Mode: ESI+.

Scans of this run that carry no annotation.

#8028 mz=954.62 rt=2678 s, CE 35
[363.00, 213]; [503.06, 408]; [567.30, 604]; [602.03, 991]; [613.59, 230]; [664.28, 710]; [698.16, 1000]; [799.73, 257]; [864.31, 187]; [883.60, 854]

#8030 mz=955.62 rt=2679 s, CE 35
[596.62, 420]; [617.76, 392]; [852.24, 1000]; [865.81, 730]; [938.99, 660]

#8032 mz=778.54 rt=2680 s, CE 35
[267.07, 49]; [500.47, 1000]; [517.95, 175]; [518.57, 161]; [595.50, 149]

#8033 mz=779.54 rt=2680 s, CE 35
[500.36, 1000]; [501.21, 735]; [518.16, 745]; [519.06, 174]; [595.62, 280]; [596.75, 52]

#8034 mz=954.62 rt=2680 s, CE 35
[475.26, 413]; [570.05, 925]; [581.91, 1000]; [718.41, 283]; [792.50, 509]; [877.95, 483]

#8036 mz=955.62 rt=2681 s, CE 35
[324.46, 198]; [431.13, 198]; [585.58, 107]; [613.46, 609]; [757.59, 222]; [769.02, 1000]; [816.93, 819]; [878.92, 291]

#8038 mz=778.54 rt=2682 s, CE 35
[500.34, 1000]; [518.38, 305]; [595.42, 42]; [714.38, 41]; [746.45, 72]; [761.09, 75]

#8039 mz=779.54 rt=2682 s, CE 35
[282.31, 75]; [366.44, 140]; [456.50, 72]; [500.33, 955]; [501.39, 393]; [518.29, 1000]; [519.36, 420]; [760.11, 107]

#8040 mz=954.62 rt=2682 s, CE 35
[475.56, 656]; [487.27, 1000]; [775.19, 220]; [922.94, 820]

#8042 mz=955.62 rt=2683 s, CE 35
[500.34, 1000]; [596.13, 653]; [613.55, 366]; [856.79, 653]; [873.95, 653]; [888.11, 494]

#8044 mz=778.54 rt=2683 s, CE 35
[319.24, 34]; [337.85, 34]; [500.36, 1000]; [518.46, 410]; [616.64, 43]; [728.10, 55]; [736.69, 65]

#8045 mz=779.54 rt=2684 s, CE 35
[352.33, 50]; [441.36, 106]; [474.49, 108]; [500.34, 1000]; [501.41, 372]; [518.13, 303]; [519.30, 335]; [595.30, 243]; [596.43, 147]; [638.32, 66];
[676.23, 107]; [720.19, 132]

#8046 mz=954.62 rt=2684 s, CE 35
[405.34, 311]; [536.83, 177]; [563.83, 1000]; [699.68, 536]; [857.59, 713]; [870.43, 648]; [907.16, 288]; [936.29, 371]

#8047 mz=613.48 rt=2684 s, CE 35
[187.26, 43]; [213.28, 44]; [241.25, 44]; [299.41, 45]; [313.27, 56]; [323.39, 50]; [333.27, 70]; [335.29, 131]; [337.33, 115]; [355.27, 52];
[365.36, 45]; [381.31, 48]; [383.36, 44]; [411.42, 45]; [419.26, 42]; [421.49, 52]; [433.35, 45]; [435.40, 44]; [437.36, 66]; [447.32, 43];
[448.25, 109]; [461.41, 55]; [487.41, 48]; [489.28, 136]; [503.37, 217]; [515.33, 56]; [517.33, 65]; [521.48, 504]; [529.24, 106]; [531.39, 69];
[539.40, 303]; [543.49, 65]; [557.32, 84]; [559.50, 60]; [577.46, 68]; [595.48, 1000]

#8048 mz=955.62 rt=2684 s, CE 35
[614.55, 1000]; [798.31, 888]; [937.90, 904]

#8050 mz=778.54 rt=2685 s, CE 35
[440.54, 157]; [500.12, 275]; [518.22, 1000]; [595.77, 91]; [665.61, 45]

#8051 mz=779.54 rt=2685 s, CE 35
[419.38, 164]; [444.04, 55]; [500.29, 1000]; [501.39, 437]; [518.35, 757]; [519.28, 153]; [595.52, 230]; [596.45, 44]; [617.46, 42]

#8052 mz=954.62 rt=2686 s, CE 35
[335.38, 576]; [862.33, 1000]; [936.84, 464]; [940.95, 770]

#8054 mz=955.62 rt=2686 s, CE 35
[627.15, 241]; [654.97, 851]; [677.44, 461]; [681.61, 721]; [786.70, 177]; [793.52, 721]; [822.59, 925]; [864.46, 632]; [873.95, 1000]; [911.48, 180]

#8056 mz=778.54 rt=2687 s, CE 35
[399.23, 40]; [500.29, 1000]; [518.35, 224]; [614.73, 84]; [760.10, 77]

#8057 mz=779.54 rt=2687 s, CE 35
[233.17, 32]; [317.49, 33]; [391.64, 44]; [393.19, 34]; [441.23, 34]; [500.40, 1000]; [501.44, 298]; [517.61, 91]; [518.28, 791]; [519.38, 523];
[525.43, 32]; [595.41, 92]

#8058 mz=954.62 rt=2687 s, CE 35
[499.90, 788]; [559.92, 1000]; [575.24, 903]; [666.47, 849]; [674.26, 250]; [675.27, 476]; [707.16, 82]; [814.27, 996]; [916.18, 601]

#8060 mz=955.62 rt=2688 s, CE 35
[591.12, 292]; [677.33, 519]; [890.90, 1000]

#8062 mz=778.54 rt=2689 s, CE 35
[341.45, 147]; [500.51, 1000]; [619.44, 41]; [638.86, 151]; [759.51, 81]

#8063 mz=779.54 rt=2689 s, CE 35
[299.27, 78]; [500.43, 1000]; [501.59, 307]; [518.30, 917]; [519.29, 35]; [595.47, 161]; [596.62, 116]; [639.07, 83]; [697.35, 165]

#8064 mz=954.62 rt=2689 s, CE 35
[807.66, 1000]; [936.49, 296]

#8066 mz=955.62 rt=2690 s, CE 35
[597.32, 886]; [783.40, 623]; [829.89, 1000]

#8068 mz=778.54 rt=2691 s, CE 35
[221.19, 185]; [380.26, 120]; [487.34, 142]; [495.35, 59]; [500.30, 1000]; [505.13, 187]; [518.39, 419]; [560.50, 259]; [595.44, 35]; [648.29, 52];
[705.47, 227]

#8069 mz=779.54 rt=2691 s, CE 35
[426.62, 134]; [441.15, 35]; [442.25, 33]; [500.36, 1000]; [501.43, 448]; [518.26, 302]; [519.17, 195]; [595.25, 226]; [640.76, 53]

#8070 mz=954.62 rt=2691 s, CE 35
[335.35, 425]; [500.31, 317]; [628.07, 713]; [660.50, 319]; [741.41, 1000]; [807.67, 400]; [918.78, 380]

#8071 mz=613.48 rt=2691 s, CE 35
[213.29, 44]; [241.25, 62]; [295.36, 45]; [317.33, 53]; [333.23, 76]; [335.34, 90]; [337.28, 170]; [341.39, 62]; [367.38, 37]; [383.35, 51];
[391.47, 44]; [397.32, 48]; [405.37, 41]; [421.36, 59]; [423.33, 44]; [425.40, 38]; [433.23, 66]; [447.27, 39]; [448.19, 100]; [451.41, 37];
[463.30, 38]; [475.30, 77]; [489.32, 121]; [503.34, 192]; [515.37, 79]; [517.38, 71]; [521.46, 451]; [529.52, 48]; [531.52, 56]; [539.44, 215];
[543.33, 73]; [557.47, 93]; [559.45, 66]; [567.39, 47]; [577.34, 55]; [595.39, 1000]

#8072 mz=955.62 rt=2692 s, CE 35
[317.25, 72]; [335.32, 154]; [570.48, 1000]; [592.27, 286]; [770.32, 264]; [793.01, 227]; [898.68, 162]; [937.50, 717]

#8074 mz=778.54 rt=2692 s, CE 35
[500.34, 1000]; [518.44, 470]; [644.30, 49]

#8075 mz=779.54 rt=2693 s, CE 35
[500.32, 1000]; [501.38, 98]; [518.28, 451]; [519.54, 180]; [700.36, 80]; [701.41, 83]; [760.36, 102]

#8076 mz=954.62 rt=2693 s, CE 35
[359.16, 146]; [485.21, 266]; [612.40, 375]; [880.94, 633]; [922.27, 1000]

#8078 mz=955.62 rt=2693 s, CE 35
[454.08, 210]; [826.38, 583]; [829.86, 411]; [838.40, 311]; [841.83, 177]; [873.79, 1000]; [877.72, 126]

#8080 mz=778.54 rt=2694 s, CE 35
[280.89, 60]; [366.94, 42]; [500.48, 1000]; [505.08, 70]; [518.16, 582]; [554.47, 44]; [595.56, 307]; [637.56, 37]; [760.48, 71]

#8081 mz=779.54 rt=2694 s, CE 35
[490.39, 283]; [500.51, 1000]; [501.58, 385]; [505.53, 122]; [518.35, 576]; [519.22, 358]; [522.49, 148]; [595.38, 166]; [760.88, 171]

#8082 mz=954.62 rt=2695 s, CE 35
[521.55, 501]; [544.48, 617]; [627.47, 1000]; [783.32, 270]

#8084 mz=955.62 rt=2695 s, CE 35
[439.93, 1000]; [532.53, 500]; [539.25, 75]; [595.50, 284]; [673.90, 198]; [774.84, 546]; [793.26, 572]
